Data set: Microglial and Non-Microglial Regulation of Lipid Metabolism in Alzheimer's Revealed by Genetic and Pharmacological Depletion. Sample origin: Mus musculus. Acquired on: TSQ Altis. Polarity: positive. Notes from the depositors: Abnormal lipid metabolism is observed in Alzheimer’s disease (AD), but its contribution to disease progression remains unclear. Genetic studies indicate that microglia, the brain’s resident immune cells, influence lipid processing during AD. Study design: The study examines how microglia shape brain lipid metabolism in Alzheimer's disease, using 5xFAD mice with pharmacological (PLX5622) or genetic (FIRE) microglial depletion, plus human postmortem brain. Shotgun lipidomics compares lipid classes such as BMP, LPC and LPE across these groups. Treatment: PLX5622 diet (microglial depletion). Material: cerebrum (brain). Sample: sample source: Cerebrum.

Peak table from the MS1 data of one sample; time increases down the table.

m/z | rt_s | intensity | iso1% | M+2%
945.2 | 4 | 1.7e5 | - | -
956.4 | 6 | 2.4e5 | - | -
952.1 | 11 | 1.7e5 | - | -
596.8 | 13 | 2.5e5 | - | -
611.7 | 14 | 2.5e5 | - | -
511.5 | 15 | 2.3e5 | - | -
992.6 | 18 | 2.4e5 | - | -
919.0 | 21 | 2.2e5 | - | -
650.3 | 21 | 2.0e5 | - | -
951.1 | 21 | 1.4e5 | - | -
938.9 | 22 | 2.5e5 | - | -
637.7 | 22 | 2.2e5 | - | -
584.7 | 23 | 1.7e5 | - | -
972.1 | 24 | 2.3e5 | - | -
995.9 | 26 | 2.4e5 | - | -
666.5 | 29 | 2.4e5 | - | -
977.2 | 30 | 2.5e5 | - | -
966.4 | 30 | 2.5e5 | - | -
610.0 | 30 | 1.8e5 | - | -
919.9 | 31 | 2.4e5 | - | -
581.8 | 32 | 1.7e5 | - | -
591.9 | 33 | 2.4e5 | - | -
610.5 | 33 | 2.0e5 | - | -
894.0 | 34 | 2.4e5 | - | -
581.5 | 34 | 2.4e5 | - | -
893.0 | 34 | 2.3e5 | - | -
606.9 | 36 | 2.1e5 | - | -
868.1 | 37 | 2.5e5 | - | -
568.1 | 37 | 1.9e5 | - | -
652.8 | 38 | 1.9e5 | - | -
666.3 | 39 | 2.2e5 | - | -
941.3 | 40 | 2.2e5 | - | -
592.7 | 40 | 1.9e5 | - | -
607.8 | 41 | 2.4e5 | - | -
596.8 | 42 | 2.5e5 | - | -
640.5 | 43 | 2.5e5 | - | -
636.1 | 43 | 1.8e5 | - | -
637.9 | 43 | 1.6e5 | - | -
906.1 | 44 | 2.5e5 | - | -
608.4 | 44 | 2.2e5 | - | -
866.2 | 45 | 2.4e5 | - | -
921.1 | 45 | 2.4e5 | - | -
666.1 | 46 | 2.1e5 | - | -
995.0 | 47 | 2.5e5 | - | -
663.8 | 48 | 2.5e5 | - | -
641.8 | 49 | 2.4e5 | - | -
582.0 | 49 | 1.9e5 | - | -
891.1 | 50 | 2.5e5 | - | -
936.2 | 52 | 2.4e5 | - | -
592.5 | 52 | 2.0e5 | - | -
639.8 | 53 | 2.5e5 | - | -
602.8 | 53 | 2.4e5 | - | -
980.1 | 53 | 2.2e5 | - | -
567.6 | 55 | 2.5e5 | - | -
510.0 | 55 | 2.2e5 | - | -
576.6 | 55 | 2.1e5 | - | -
582.5 | 55 | 1.7e5 | - | -
638.4 | 56 | 2.4e5 | - | -
993.2 | 56 | 1.9e5 | - | -
511.1 | 57 | 2.1e5 | - | -
592.1 | 58 | 1.8e5 | - | -
584.1 | 58 | 1.8e5 | - | -
923.8 | 59 | 2.5e5 | - | -
639.7 | 59 | 2.4e5 | - | -
976.0 | 59 | 2.3e5 | - | -
620.6 | 59 | 2.1e5 | - | -
963.4 | 60 | 2.3e5 | - | -
678.8 | 60 | 1.7e5 | - | -
605.9 | 301 | 2.1e5 | - | -
606.7 | 301 | 1.8e5 | - | -
954.3 | 302 | 2.4e5 | - | -
953.5 | 302 | 2.4e5 | - | -
962.3 | 302 | 2.1e5 | - | -
665.6 | 302 | 1.5e5 | - | -
891.9 | 304 | 2.3e5 | - | -
990.3 | 304 | 1.9e5 | - | -
889.9 | 304 | 1.8e5 | - | -
607.9 | 304 | 1.8e5 | - | -
917.0 | 305 | 2.4e5 | - | -
995.8 | 305 | 2.3e5 | - | -
873.6 | 305 | 2.3e5 | - | -
889.1 | 305 | 1.7e5 | - | -
644.0 | 305 | 1.2e5 | - | -
718.1 | 305 | 2.4e5 | - | -
719.9 | 305 | 2.2e5 | - | -
979.8 | 306 | 2.4e5 | - | -
625.1 | 306 | 2.2e5 | - | -
628.3 | 306 | 1.9e5 | - | -
612.7 | 307 | 1.6e5 | - | -
966.9 | 308 | 1.9e5 | - | -
928.4 | 309 | 2.1e5 | - | -
949.9 | 309 | 2.1e5 | - | -
663.0 | 309 | 1.5e5 | - | -
609.5 | 309 | 2.4e5 | - | -
851.0 | 309 | 2.4e5 | - | -
906.3 | 310 | 2.2e5 | - | -
977.6 | 310 | 1.9e5 | - | -
657.9 | 311 | 2.4e5 | - | -
904.0 | 311 | 2.3e5 | - | -
873.1 | 311 | 1.9e5 | - | -
